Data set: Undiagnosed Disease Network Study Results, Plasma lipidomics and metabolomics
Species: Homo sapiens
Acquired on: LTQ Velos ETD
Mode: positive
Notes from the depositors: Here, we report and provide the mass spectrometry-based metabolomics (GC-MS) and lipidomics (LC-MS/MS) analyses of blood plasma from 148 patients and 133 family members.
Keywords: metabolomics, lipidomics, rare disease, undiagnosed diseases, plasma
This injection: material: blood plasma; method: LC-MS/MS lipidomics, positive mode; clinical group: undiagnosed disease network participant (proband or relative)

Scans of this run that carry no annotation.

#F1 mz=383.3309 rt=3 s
50-100%: m/z 365.3123
10-50%: m/z 366.4329	323.1446	301.2081	247.2961	145.0878
0-10%: m/z 299.1063	271.3086	177.2183	163.1407

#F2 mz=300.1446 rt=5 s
50-100%: m/z 283.1339	242.1095
10-50%: m/z 241.0961	226.2550	225.1807	218.1577	196.2321	166.8794	143.9284	80.9751

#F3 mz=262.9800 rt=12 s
50-100%: m/z 245.2437	132.0992
10-50%: m/z 181.0213	165.1224	105.0256
0-10%: m/z 220.9466	219.1267	203.0896	202.2533	129.0003

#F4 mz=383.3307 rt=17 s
50-100%: m/z 365.3820
10-50%: m/z 301.0433	285.3305	271.3008	247.2460	163.1296	157.1067
0-10%: m/z 327.2969	324.0516	298.0387

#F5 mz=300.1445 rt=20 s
50-100%: m/z 283.2234	282.1697
10-50%: m/z 277.0231	274.9886	258.1613	254.2211	240.9529	239.9667	218.2516	168.1947

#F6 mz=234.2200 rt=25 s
50-100%: m/z 234.2216
10-50%: m/z 128.9535
0-10%: m/z 118.9722

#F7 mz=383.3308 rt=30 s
50-100%: m/z 365.2878
10-50%: m/z 366.3221	355.4326	325.1508	323.1425	301.0997	285.2855	253.2914	247.3056	157.1734

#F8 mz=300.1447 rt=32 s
50-100%: m/z 283.2852	282.3130
10-50%: m/z 272.2221	265.1142	264.1253	242.2362	241.0216	233.0536	217.1091	200.2139

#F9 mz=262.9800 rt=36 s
50-100%: m/z 245.1458	132.1431
10-50%: m/z 165.0208	105.0373
0-10%: m/z 246.3087	204.0887	203.1397	180.9544	141.1218	129.0458

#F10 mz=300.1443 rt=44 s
50-100%: m/z 283.0227	282.1212
10-50%: m/z 268.1563	265.1824	255.2509	240.9363	218.1617
0-10%: m/z 242.2523	222.1218	185.2102

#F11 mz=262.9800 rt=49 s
50-100%: m/z 132.0402
10-50%: m/z 245.0630	105.0064
0-10%: m/z 221.0216	203.0836	180.9256	164.9649	146.1386	135.1047	128.9755

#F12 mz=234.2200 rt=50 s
50-100%: m/z 234.2215
10-50%: m/z 128.9534
0-10%: m/z 216.1033

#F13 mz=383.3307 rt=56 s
50-100%: m/z 365.3425
10-50%: m/z 366.2158	323.1427	301.1652	247.2248	163.2127
0-10%: m/z 297.3183	284.7542	239.2640	149.0761

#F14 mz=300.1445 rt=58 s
50-100%: m/z 283.1802	282.2608
10-50%: m/z 265.2115	255.8068	242.1596	218.2529	174.2192	139.0398
0-10%: m/z 268.2197	158.1870

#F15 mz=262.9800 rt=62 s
50-100%: m/z 132.1121
10-50%: m/z 204.9714	104.9800
0-10%: m/z 221.1581	219.1156	181.0305	153.1965	135.1757	133.1714

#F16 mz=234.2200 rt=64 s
50-100%: m/z 234.2217
10-50%: m/z 128.9536
0-10%: m/z 118.9715

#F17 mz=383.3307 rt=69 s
50-100%: m/z 365.3622
10-50%: m/z 366.4101	355.3965	323.0273	300.9559	285.3586	157.0943
0-10%: m/z 225.2080	173.1631	109.1221

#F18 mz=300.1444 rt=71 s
50-100%: m/z 283.2253	282.2453
10-50%: m/z 264.0827	241.0122	238.2686	215.0692	205.0074	123.1507
0-10%: m/z 218.2504	110.1157

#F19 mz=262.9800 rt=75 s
50-100%: m/z 245.1570	105.0369
10-50%: m/z 222.0040	205.1752	203.0855	164.8665	149.1149	135.1655	128.9200	125.1317

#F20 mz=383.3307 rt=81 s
50-100%: m/z 365.3268
10-50%: m/z 366.2949	323.0602	239.2841	157.1659
0-10%: m/z 300.8869	299.1688	287.1322	163.1558	107.1060

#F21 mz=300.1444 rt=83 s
50-100%: m/z 282.1609
10-50%: m/z 283.1725	258.2447	242.1206	240.2025
0-10%: m/z 284.3310	259.0329	236.2871	167.9245	133.1565

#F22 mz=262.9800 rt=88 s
50-100%: m/z 132.1467
10-50%: m/z 245.2244	164.8638	105.0412
0-10%: m/z 246.1830	217.2287	203.0706	181.0994	141.0835	128.9526

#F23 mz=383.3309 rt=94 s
50-100%: m/z 365.3220
10-50%: m/z 323.3239	285.2920	247.3098
0-10%: m/z 299.1466	239.2596	187.2384	175.2200	171.2040	163.1459

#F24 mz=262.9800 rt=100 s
50-100%: m/z 132.0600
10-50%: m/z 245.1049	235.1132	181.0689	165.0603	104.9934
0-10%: m/z 217.2346	189.1250	179.1778	128.9696

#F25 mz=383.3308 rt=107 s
50-100%: m/z 365.2621
10-50%: m/z 366.3775	322.9277	301.0230	299.1226	247.2484
0-10%: m/z 339.1328	239.1475	163.1343	145.0808

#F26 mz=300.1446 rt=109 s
50-100%: m/z 283.1522	282.1436
10-50%: m/z 272.0802	258.9226	255.2630	240.9500	239.9989	214.9428	212.2659	197.9592

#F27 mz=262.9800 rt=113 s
50-100%: m/z 245.2095	104.9965
10-50%: m/z 254.7700	221.1164	217.1281	205.9456	201.1895	180.9805	165.1741	128.9521

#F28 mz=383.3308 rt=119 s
50-100%: m/z 365.3327
10-50%: m/z 366.3065	323.1577	163.1703
0-10%: m/z 301.1839	275.2738	257.3091	247.1982	219.0985	107.1354

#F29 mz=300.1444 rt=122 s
50-100%: m/z 283.2331	282.0813
10-50%: m/z 265.2722	258.9974	258.0073	254.3110	226.1888	215.1056	157.2047	129.0549

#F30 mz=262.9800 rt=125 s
50-100%: m/z 132.1284
10-50%: m/z 245.2951	181.0827	105.0392
0-10%: m/z 244.2738	221.1497	190.9641	169.2168	165.1308	150.8867

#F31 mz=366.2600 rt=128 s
50-100%: m/z 349.3389	348.3550	331.4036
10-50%: m/z 337.3859	322.2183	309.0819	308.0166	306.0275	280.8736	279.1614

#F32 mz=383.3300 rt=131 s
50-100%: m/z 365.1209	284.8311
0-10%: m/z 366.1923	323.0218	299.2158	285.8160	253.2386	247.2903	163.0600	157.0724

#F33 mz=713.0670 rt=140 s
50-100%: m/z 695.3732	681.3568	615.2830
10-50%: m/z 704.8124	694.4138	680.1737	677.3747	654.8439	563.1796	541.1544

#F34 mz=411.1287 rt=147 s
50-100%: m/z 227.0676
10-50%: m/z 353.0765	197.0574	127.0154
0-10%: m/z 390.3781	368.2305	201.8664	184.0731	101.9602

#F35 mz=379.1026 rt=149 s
50-100%: m/z 321.0791
10-50%: m/z 370.8217	361.3058	292.1542	291.1537	287.3445
0-10%: m/z 360.2297	347.2444	343.3892	319.1249

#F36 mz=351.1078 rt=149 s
50-100%: m/z 193.1003	192.0956	191.0893
10-50%: m/z 304.3134	211.1324	210.1286	194.1058	171.1195	164.1227	163.1166

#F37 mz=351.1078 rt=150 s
50-100%: m/z 333.3497	211.0709
10-50%: m/z 332.3183	331.4066	319.0406	305.3276	293.0406	210.1088	192.1393	163.1807

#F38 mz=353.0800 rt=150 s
50-100%: m/z 227.0680	127.0155
10-50%: m/z 197.0574	179.0470
0-10%: m/z 353.0758	101.0597

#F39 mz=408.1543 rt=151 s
50-100%: m/z 321.0497	195.0416
10-50%: m/z 128.9533
0-10%: m/z 255.0992	254.0924	180.2095	165.0319	120.9826	114.1559	101.9479

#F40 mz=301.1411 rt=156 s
50-100%: m/z 301.1453
0-10%: m/z 283.1084	255.1131	245.0782	241.0965	219.0980	128.9533

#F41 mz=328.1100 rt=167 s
50-100%: m/z 280.1246
10-50%: m/z 310.0943	268.0539	262.0959
0-10%: m/z 311.2240	299.0644	286.1345	284.1009	243.0385	235.0151

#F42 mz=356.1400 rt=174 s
50-100%: m/z 308.2002
10-50%: m/z 269.0838
0-10%: m/z 314.1324	313.1610	307.2025	306.1665	254.0882	221.1113

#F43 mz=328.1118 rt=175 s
50-100%: m/z 280.1553
10-50%: m/z 310.0853	268.1494	262.2770
0-10%: m/z 311.2991	300.1762	285.1298	284.1304	253.1680	243.2137

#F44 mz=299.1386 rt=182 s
50-100%: m/z 281.2101
10-50%: m/z 282.2127	271.2436	263.1482	258.2270	255.2028	253.2301	239.1772	227.2171	199.1747

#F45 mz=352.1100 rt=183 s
50-100%: m/z 304.1144
10-50%: m/z 310.0514	293.1380	221.0648
0-10%: m/z 334.1740	292.1646

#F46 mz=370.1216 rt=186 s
50-100%: m/z 322.1252
10-50%: m/z 338.0835	294.0716
0-10%: m/z 202.0900	157.1169	156.0379	150.0505

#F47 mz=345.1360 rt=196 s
50-100%: m/z 201.0467
10-50%: m/z 262.9816	104.9921
0-10%: m/z 280.9073	262.8983	187.0708	128.9536

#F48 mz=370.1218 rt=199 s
50-100%: m/z 322.1184
10-50%: m/z 338.0667	294.0567
0-10%: m/z 323.1905	202.1496	156.9714	155.9443	150.0402

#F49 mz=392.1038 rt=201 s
50-100%: m/z 344.1625
10-50%: m/z 374.3630	345.2111	203.1140
0-10%: m/z 375.2166	373.4022	332.1747	204.0393	150.1342	149.0690

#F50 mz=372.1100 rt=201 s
50-100%: m/z 324.1611	323.1581	322.1552
10-50%: m/z 340.0916	296.1006	295.1091	156.0684
0-10%: m/z 339.0991	212.0329	157.0708

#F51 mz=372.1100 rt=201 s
50-100%: m/z 323.1656	322.2053
10-50%: m/z 354.1873	340.1847	339.1316	324.2679	296.1017	295.0901	157.1717
0-10%: m/z 355.2368

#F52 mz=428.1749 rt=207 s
50-100%: m/z 370.1124
10-50%: m/z 410.3467	341.1871
0-10%: m/z 411.2143	396.3006	380.1720	371.1973	346.9496	346.1743	343.1483

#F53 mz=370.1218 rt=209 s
50-100%: m/z 322.1415
10-50%: m/z 338.1059	294.1082	287.2631	259.2331	257.2339	243.1171	215.2150	203.1464	161.0403

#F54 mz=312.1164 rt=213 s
50-100%: m/z 294.2314
10-50%: m/z 295.2286	269.1808	264.2195	227.1541
0-10%: m/z 270.3024	268.0789	267.1264	228.1938	86.1058

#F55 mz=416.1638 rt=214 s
50-100%: m/z 398.4210	397.3559	190.0985
10-50%: m/z 399.3807	384.1960	380.3559	357.2491	356.1141	311.1429	253.0699

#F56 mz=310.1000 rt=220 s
50-100%: m/z 292.2775	267.0563
10-50%: m/z 293.2589	291.1408	282.1382	268.1765	265.2575	239.2616
0-10%: m/z 250.2146	129.0578

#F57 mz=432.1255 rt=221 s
50-100%: m/z 415.2912	414.3374
10-50%: m/z 413.3098	374.0779	350.8586	346.9436
0-10%: m/z 397.3199	390.9716	377.0823	372.0322

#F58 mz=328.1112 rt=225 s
50-100%: m/z 311.2744	310.2046	296.1597	253.2946
10-50%: m/z 309.3744	283.2585	269.1853	268.2736	133.1285	102.1302

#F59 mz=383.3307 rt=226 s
50-100%: m/z 253.0797
10-50%: m/z 279.0952
0-10%: m/z 158.1178

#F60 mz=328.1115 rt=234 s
50-100%: m/z 311.1693	309.2568	283.1437	268.2034	252.0773	251.0907
10-50%: m/z 299.8605	296.2321	253.1886	241.1456

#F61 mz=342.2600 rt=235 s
50-100%: m/z 283.1273
10-50%: m/z 181.1409	85.0599
0-10%: m/z 324.1805	255.0892	163.1809

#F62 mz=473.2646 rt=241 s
50-100%: m/z 455.3260	437.2019
10-50%: m/z 454.2406	431.1639	417.1879	414.9910	413.0647	391.1414	356.9897	198.9333

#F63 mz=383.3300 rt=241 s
50-100%: m/z 253.0808
10-50%: m/z 365.3524
0-10%: m/z 366.3321	348.1039	323.1512	271.2504	247.1666	205.1854	158.1854	157.1691

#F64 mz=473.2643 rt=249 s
50-100%: m/z 437.3073
10-50%: m/z 458.8067	455.3658	436.2397	417.2577	415.1499	399.0703
0-10%: m/z 413.1451	311.0717	236.9304

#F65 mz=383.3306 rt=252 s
50-100%: m/z 365.3614
10-50%: m/z 366.3324	323.1404	253.1278	247.2732
0-10%: m/z 347.1571	325.1006	257.2980	177.1613	157.1653

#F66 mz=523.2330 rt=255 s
50-100%: m/z 465.1748
10-50%: m/z 505.4703	504.5901	487.1974	464.4313	463.0749	440.9996
0-10%: m/z 497.1259	480.4154	447.4109

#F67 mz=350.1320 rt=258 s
50-100%: m/z 218.1826	171.1525
10-50%: m/z 333.0917	332.2031	210.0922
0-10%: m/z 341.2985	334.1436	313.0742	290.0677	205.2215

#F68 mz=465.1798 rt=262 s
50-100%: m/z 433.1616	409.1389
10-50%: m/z 387.2110
0-10%: m/z 408.1826	331.1376

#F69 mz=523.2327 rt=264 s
50-100%: m/z 465.1826
10-50%: m/z 504.8550	463.1742
0-10%: m/z 514.5309	503.4545	479.4265	392.9358	265.1673	183.1350	176.9494

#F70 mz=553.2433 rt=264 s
50-100%: m/z 495.1445
10-50%: m/z 466.1385	465.1368
0-10%: m/z 535.2407

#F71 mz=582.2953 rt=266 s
50-100%: m/z 495.1906	439.1279
10-50%: m/z 369.1825	195.0417
0-10%: m/z 383.0657	313.1199	283.1090

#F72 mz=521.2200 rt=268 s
50-100%: m/z 502.4981	264.2687
10-50%: m/z 503.5013	282.2784	280.2634	265.2719
0-10%: m/z 409.1788	281.2673	252.2670	121.1007

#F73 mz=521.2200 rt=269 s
50-100%: m/z 503.4570	502.4433
10-50%: m/z 264.1909
0-10%: m/z 490.5228	485.2444	461.0834	413.9956	282.2638	280.1718	265.1254

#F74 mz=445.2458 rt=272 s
50-100%: m/z 427.3391	362.9740
10-50%: m/z 429.1886	428.1519	409.3726	403.2545	387.0277	385.2899	333.0600
0-10%: m/z 384.6613

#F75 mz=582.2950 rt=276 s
50-100%: m/z 495.1906	439.1279
10-50%: m/z 369.1824	195.0417
0-10%: m/z 313.1198	283.1107

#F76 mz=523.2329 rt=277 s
50-100%: m/z 504.7043	465.2698	463.2166
10-50%: m/z 505.3299	491.4352	485.3018	479.0466	464.3360	441.2279
0-10%: m/z 411.0889

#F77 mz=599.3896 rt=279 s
50-100%: m/z 298.1050
10-50%: m/z 539.1337	499.2359	467.3214	385.1947	302.1880	215.9999	184.0857
0-10%: m/z 517.1376	166.0803

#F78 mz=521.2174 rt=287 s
50-100%: m/z 503.4653	502.4796
10-50%: m/z 264.1977
0-10%: m/z 504.3279	485.3236	461.2220	409.2188	282.2282	280.1992	265.3231

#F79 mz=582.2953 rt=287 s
50-100%: m/z 495.1904	439.1277
10-50%: m/z 369.1819	195.0415
0-10%: m/z 520.8793	252.8462	236.7861	192.1085	128.9539	118.9680

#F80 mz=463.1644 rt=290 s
50-100%: m/z 445.3029	407.1039
10-50%: m/z 444.1914	427.1997	403.0717	351.0007	274.9709
0-10%: m/z 446.2333	404.1635	399.2709

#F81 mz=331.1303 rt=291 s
50-100%: m/z 313.2284	275.0717
10-50%: m/z 298.9136	271.2288	253.0584	231.0628	175.0137	167.0739
0-10%: m/z 317.0695	289.1873

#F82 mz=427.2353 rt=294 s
50-100%: m/z 262.9812	128.9536
10-50%: m/z 411.2108	409.3075	344.8767	318.9011	310.9015	274.2243	269.1488	104.9921

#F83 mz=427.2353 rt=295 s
50-100%: m/z 409.2734	369.0166	344.9898
10-50%: m/z 410.4260	383.1979	381.3786	367.1103	315.1551	287.2827	269.2811

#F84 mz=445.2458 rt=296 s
50-100%: m/z 427.4408
10-50%: m/z 429.0013	409.3261	401.2365	399.4315	387.0948	385.1840	362.9070	325.3061
0-10%: m/z 360.8479

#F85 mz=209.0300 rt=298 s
50-100%: m/z 209.0294
10-50%: m/z 209.2016
0-10%: m/z 209.1533	209.0893	209.0715	208.9916	208.9806	208.1696	208.1335	208.0220

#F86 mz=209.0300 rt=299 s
50-100%: m/z 191.0962	166.9926	149.0239
0-10%: m/z 182.2342	171.1864	151.1627	135.1353	122.9762

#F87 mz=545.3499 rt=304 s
50-100%: m/z 527.4424	485.1483
10-50%: m/z 528.3852	526.7349	518.9867	501.0712	487.1287	463.1064	461.0273	459.9073

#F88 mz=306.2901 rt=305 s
50-100%: m/z 220.8940
10-50%: m/z 276.0913	250.2238	249.2503	248.1967	246.2633	207.2245	81.0875
0-10%: m/z 233.9224	225.0482

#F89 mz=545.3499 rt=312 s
50-100%: m/z 527.3792	487.1934	485.1733	423.2203
10-50%: m/z 528.2805	501.0879	463.0480	461.0178	460.0602	429.1345

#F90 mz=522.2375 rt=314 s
50-100%: m/z 503.4516
10-50%: m/z 505.3569	504.4295	449.1205	347.2170
0-10%: m/z 462.9961	348.3083	281.2928	279.2288	265.2461

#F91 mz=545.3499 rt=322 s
50-100%: m/z 527.3353
10-50%: m/z 526.6568	509.4072	503.4577	487.0873	485.2289	462.9667	443.0514	377.2175	372.4224

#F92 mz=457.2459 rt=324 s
50-100%: m/z 439.2346
10-50%: m/z 421.2540	399.2193	398.3965	397.0921	375.0356	372.2198
0-10%: m/z 440.4555	413.2199	317.2807

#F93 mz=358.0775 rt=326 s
50-100%: m/z 358.0778	210.0373
10-50%: m/z 322.1010

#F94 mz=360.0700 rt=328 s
50-100%: m/z 360.0750
10-50%: m/z 322.1012	210.0374
0-10%: m/z 324.0968	323.1040	212.0325	211.0408

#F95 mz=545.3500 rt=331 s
50-100%: m/z 527.1907	487.2803	485.0218
10-50%: m/z 528.1452	513.4943	509.2927	502.1152	501.1099	462.9468	460.2180

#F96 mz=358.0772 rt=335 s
50-100%: m/z 358.0776	210.0372
10-50%: m/z 322.1008

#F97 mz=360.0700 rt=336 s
50-100%: m/z 360.0750	210.0374
10-50%: m/z 322.1012	211.0409
0-10%: m/z 324.0962	323.1044	212.0325

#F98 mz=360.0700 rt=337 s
50-100%: m/z 322.1619
10-50%: m/z 324.1078	323.0497
0-10%: m/z 343.2233	342.2040	341.3365	303.1277	274.9680	210.0417	150.0478

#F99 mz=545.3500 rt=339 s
50-100%: m/z 527.5391	526.8114	487.4059	485.1236	460.1339
10-50%: m/z 528.3433	501.2440	486.3764	462.9946	184.1959

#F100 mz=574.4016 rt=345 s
50-100%: m/z 431.2342	375.1715
10-50%: m/z 487.2955	128.9529
0-10%: m/z 444.2681	424.2587	410.8518	319.7306	230.7421	164.9199
